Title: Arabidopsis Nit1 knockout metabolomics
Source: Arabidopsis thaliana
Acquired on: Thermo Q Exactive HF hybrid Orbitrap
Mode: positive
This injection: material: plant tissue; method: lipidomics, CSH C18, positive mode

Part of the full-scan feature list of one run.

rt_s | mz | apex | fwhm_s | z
250 | 313.2740 | 1.4e6 | 3 | -
250 | 190.8794 | 1.4e6 | 3 | -
250 | 188.6368 | 1.4e6 | 4 | -
250 | 188.8822 | 9.9e5 | 4 | -
250 | 143.6201 | 9.5e5 | 3 | -
250 | 190.8850 | 8.3e5 | 3 | -
250 | 186.3722 | 6.9e5 | 3 | -
250 | 188.8875 | 6.1e5 | 3 | -
250 | 143.6237 | 5.5e5 | 3 | -
250 | 186.6235 | 4.1e5 | 2 | -
250 | 489.2623 | 3.7e5 | 1 | -
250 | 199.1888 | 1.9e6 | 18 | -
250 | 589.4821 | 1.7e6 | 3 | -
251 | 131.1626 | 1.2e6 | 13 | -
251 | 686.4761 | 2.1e6 | 2 | 1
251 | 163.1330 | 1.7e6 | 17 | 1
251 | 810.5401 | 8.6e5 | 2 | -
251 | 236.0743 | 8.6e5 | 11 | -
251 | 447.3473 | 6.1e5 | 2 | -
251 | 604.4936 | 5.6e5 | 1 | -
252 | 793.5597 | 3.1e6 | 2 | -
252 | 788.5456 | 1.9e6 | 3 | -
252 | 599.5049 | 1.8e6 | 2 | 1
252 | 836.6274 | 1.1e6 | 2 | -
252 | 772.5468 | 8.7e5 | 2 | 1
252 | 340.3580 | 7.7e5 | 2 | -
252 | 147.1152 | 3.4e5 | 2 | -
252 | 191.8840 | 3.1e6 | 3 | -
252 | 749.5198 | 2.7e6 | 3 | 1
252 | 191.8896 | 2.0e6 | 3 | -
252 | 787.4768 | 1.5e6 | 2 | 1
252 | 146.8640 | 8.6e5 | 2 | -
252 | 216.0959 | 8.4e5 | 2 | -
252 | 304.2085 | 7.7e5 | 1 | -
252 | 822.5666 | 7.7e5 | 2 | -
252 | 146.8675 | 5.9e5 | 2 | -
252 | 808.5600 | 5.6e5 | 2 | -
253 | 337.2741 | 3.1e6 | 2 | 1
253 | 307.2272 | 2.0e6 | 2 | -
253 | 366.3735 | 1.7e6 | 2 | -
253 | 547.4723 | 6.8e5 | 2 | -
254 | 780.9352 | 1.9e6 | 3 | -
254 | 257.2114 | 3.6e6 | 2 | -
254 | 124.9999 | 1.1e6 | 4 | -
254 | 195.8878 | 4.6e5 | 3 | -
255 | 780.1558 | 2.9e6 | 3 | 1
255 | 808.9177 | 1.9e6 | 1 | -
255 | 803.5374 | 3.2e6 | 3 | 1
255 | 439.3789 | 2.3e6 | 3 | -
256 | 617.5005 | 1.3e6 | 4 | -
256 | 215.0881 | 9.1e5 | 9 | -
256 | 686.4767 | 3.6e6 | 3 | 1
256 | 239.1537 | 9.2e5 | 2 | -
257 | 451.3577 | 2.4e6 | 3 | -
258 | 153.3717 | 3.6e6 | 3 | -
258 | 630.5086 | 3.6e6 | 2 | -
258 | 792.9676 | 3.2e6 | 2 | -
258 | 798.7147 | 3.0e6 | 2 | -
258 | 758.5276 | 2.7e6 | 2 | -
258 | 261.2214 | 2.5e6 | 2 | -
258 | 497.3107 | 2.3e6 | 2 | -
258 | 503.3734 | 2.3e6 | 2 | -
258 | 153.6187 | 2.2e6 | 2 | -
258 | 954.6153 | 2.0e6 | 2 | -
258 | 543.4053 | 1.9e6 | 3 | -
258 | 489.3577 | 1.7e6 | 2 | -
258 | 153.6223 | 1.5e6 | 2 | -
258 | 214.0945 | 1.2e6 | 2 | -
258 | 757.5213 | 2.6e6 | 4 | -
258 | 862.6409 | 2.4e6 | 3 | -
259 | 417.3155 | 1.8e6 | 3 | -
259 | 236.0742 | 1.0e6 | 4 | -
260 | 425.8019 | 2.7e6 | 2 | 2
260 | 767.4854 | 2.0e6 | 2 | -
260 | 800.5281 | 1.1e6 | 4 | -
260 | 190.6288 | 1.1e6 | 2 | -
260 | 813.4941 | 9.2e5 | 2 | -
260 | 143.3694 | 8.9e5 | 2 | -
260 | 190.6338 | 6.9e5 | 2 | -
260 | 143.3727 | 5.1e5 | 2 | -
261 | 443.3892 | 5.3e5 | 2 | -
261 | 857.5160 | 7.1e5 | 3 | 1
261 | 447.3476 | 6.3e5 | 5 | -
261 | 556.4582 | 5.3e5 | 2 | -
261 | 213.1366 | 4.7e5 | 3 | -
261 | 143.8767 | 4.5e5 | 3 | -
261 | 143.8733 | 5.2e5 | 3 | -
262 | 184.6288 | 3.3e6 | 3 | 2
262 | 597.4879 | 2.7e6 | 3 | 1
262 | 184.8743 | 2.3e6 | 2 | -
262 | 184.8796 | 1.4e6 | 2 | -
262 | 185.1251 | 5.7e5 | 2 | -
263 | 641.5149 | 3.6e6 | 3 | 1
263 | 214.1018 | 1.3e6 | 4 | -
263 | 774.5650 | 5.8e5 | 2 | -
263 | 825.6137 | 5.7e5 | 2 | -
263 | 862.5723 | 4.3e5 | 2 | -
263 | 245.6578 | 3.1e5 | 2 | -
263 | 163.1330 | 1.6e6 | 8 | -
263 | 786.5067 | 5.7e5 | 2 | -
264 | 716.5686 | 3.0e6 | 2 | 1
264 | 930.6165 | 1.5e6 | 3 | 1
264 | 438.5038 | 1.3e6 | 3 | 1
264 | 944.6316 | 1.3e6 | 2 | 1
264 | 549.4881 | 1.2e6 | 2 | -
264 | 925.5325 | 1.1e6 | 3 | 1
264 | 366.2643 | 8.1e5 | 11 | -
264 | 702.5079 | 6.1e5 | 2 | -
264 | 182.6315 | 5.9e5 | 2 | -
264 | 187.0577 | 5.8e5 | 11 | -
264 | 341.3058 | 5.3e5 | 2 | -
264 | 810.5651 | 5.0e5 | 2 | -
264 | 538.2196 | 4.8e5 | 2 | -
264 | 702.5530 | 4.3e5 | 2 | -
264 | 182.6365 | 3.8e5 | 3 | -
264 | 376.3428 | 3.4e5 | 11 | -
264 | 585.4523 | 3.4e5 | 3 | -
264 | 427.3786 | 3.4e5 | 3 | -
264 | 359.3161 | 3.2e5 | 9 | -
264 | 721.5028 | 3.0e5 | 3 | -
264 | 411.7863 | 1.6e6 | 3 | 2
264 | 949.5875 | 1.0e6 | 4 | 1
264 | 209.0810 | 4.4e5 | 6 | -
264 | 191.0705 | 3.7e5 | 6 | -
265 | 214.0778 | 1.5e6 | 15 | -
265 | 200.0740 | 7.1e5 | 12 | -
265 | 935.5715 | 2.8e6 | 3 | 1
265 | 878.5763 | 1.4e6 | 4 | 1
265 | 300.1449 | 1.0e6 | 14 | -
265 | 785.5185 | 1.7e6 | 4 | -
265 | 905.5799 | 1.1e6 | 3 | 1
265 | 911.5719 | 8.7e5 | 3 | 1
265 | 861.5497 | 5.5e5 | 4 | -
265 | 790.5373 | 3.1e5 | 3 | -
266 | 301.1412 | 2.4e6 | 4 | 1
266 | 324.2173 | 1.8e6 | 6 | 1
266 | 601.5198 | 1.4e6 | 4 | 1
266 | 799.5251 | 9.5e5 | 5 | 1
266 | 883.5311 | 6.6e5 | 3 | 1
266 | 242.1209 | 6.1e5 | 11 | -
266 | 159.0112 | 5.9e5 | 9 | -
266 | 478.3898 | 4.5e5 | 8 | 1
266 | 587.5042 | 3.2e5 | 3 | -
266 | 961.5854 | 3.1e5 | 3 | -
266 | 716.2298 | 3.0e5 | 2 | 1
266 | 195.1576 | 3.0e5 | 10 | -
266 | 236.1679 | 1.8e6 | 14 | -
266 | 782.4983 | 1.4e6 | 3 | 1
266 | 769.4885 | 1.3e6 | 3 | -
266 | 350.2546 | 7.3e5 | 14 | -
266 | 804.4771 | 5.0e5 | 2 | 1
266 | 338.3420 | 3.6e5 | 11 | 1
266 | 959.5713 | 3.6e5 | 4 | 1
266 | 129.1024 | 3.5e5 | 6 | -
266 | 230.1404 | 3.4e5 | 11 | -
266 | 614.4095 | 2.9e5 | 11 | 1
267 | 700.4924 | 3.3e6 | 3 | 1
267 | 808.5495 | 3.1e6 | 3 | 1
267 | 404.7784 | 3.0e6 | 3 | 2
267 | 771.5041 | 1.1e6 | 8 | 1
267 | 156.1133 | 8.3e5 | 13 | -
267 | 413.2668 | 7.5e5 | 4 | 1
267 | 722.4748 | 6.4e5 | 2 | 1
267 | 436.3425 | 5.7e5 | 4 | 1
267 | 228.1052 | 5.1e5 | 12 | -
267 | 247.1669 | 4.7e5 | 12 | -
267 | 308.2076 | 3.7e5 | 7 | -
267 | 759.5020 | 3.3e5 | 2 | -
267 | 146.0636 | 4.2e5 | 10 | -
268 | 194.1542 | 1.9e6 | 16 | -
268 | 214.1021 | 1.1e6 | 10 | -
268 | 767.5078 | 1.0e6 | 2 | 1
268 | 216.0951 | 8.1e5 | 13 | -
268 | 214.0742 | 5.1e5 | 6 | -
268 | 666.5462 | 4.6e5 | 3 | 1
268 | 867.5278 | 3.5e5 | 2 | -
268 | 212.0745 | 3.2e5 | 9 | -
268 | 762.5532 | 3.4e6 | 3 | 1
268 | 862.5721 | 2.8e6 | 3 | 1
268 | 150.0269 | 1.8e6 | 15 | -
268 | 779.5404 | 7.5e5 | 2 | -
268 | 561.4890 | 3.6e5 | 2 | 1
268 | 276.1992 | 3.2e5 | 7 | -
268 | 144.1749 | 3.0e5 | 6 | -
269 | 531.4084 | 1.3e6 | 3 | 1
269 | 131.1625 | 1.3e6 | 8 | -
269 | 258.0979 | 5.8e5 | 8 | -
269 | 563.4680 | 5.1e5 | 3 | -
269 | 791.4825 | 4.5e5 | 2 | -
269 | 903.5642 | 4.3e5 | 7 | -
269 | 194.1214 | 3.3e5 | 9 | -
269 | 159.0305 | 7.3e5 | 12 | -
269 | 214.1056 | 4.4e5 | 7 | -
269 | 733.5491 | 3.5e5 | 3 | -
269 | 163.1330 | 1.8e6 | 7 | 1
269 | 219.0478 | 6.2e5 | 13 | -
269 | 160.0230 | 4.2e5 | 9 | -
269 | 585.4515 | 3.6e5 | 3 | -
270 | 217.0889 | 9.1e5 | 14 | -
270 | 788.5469 | 8.5e5 | 3 | 1
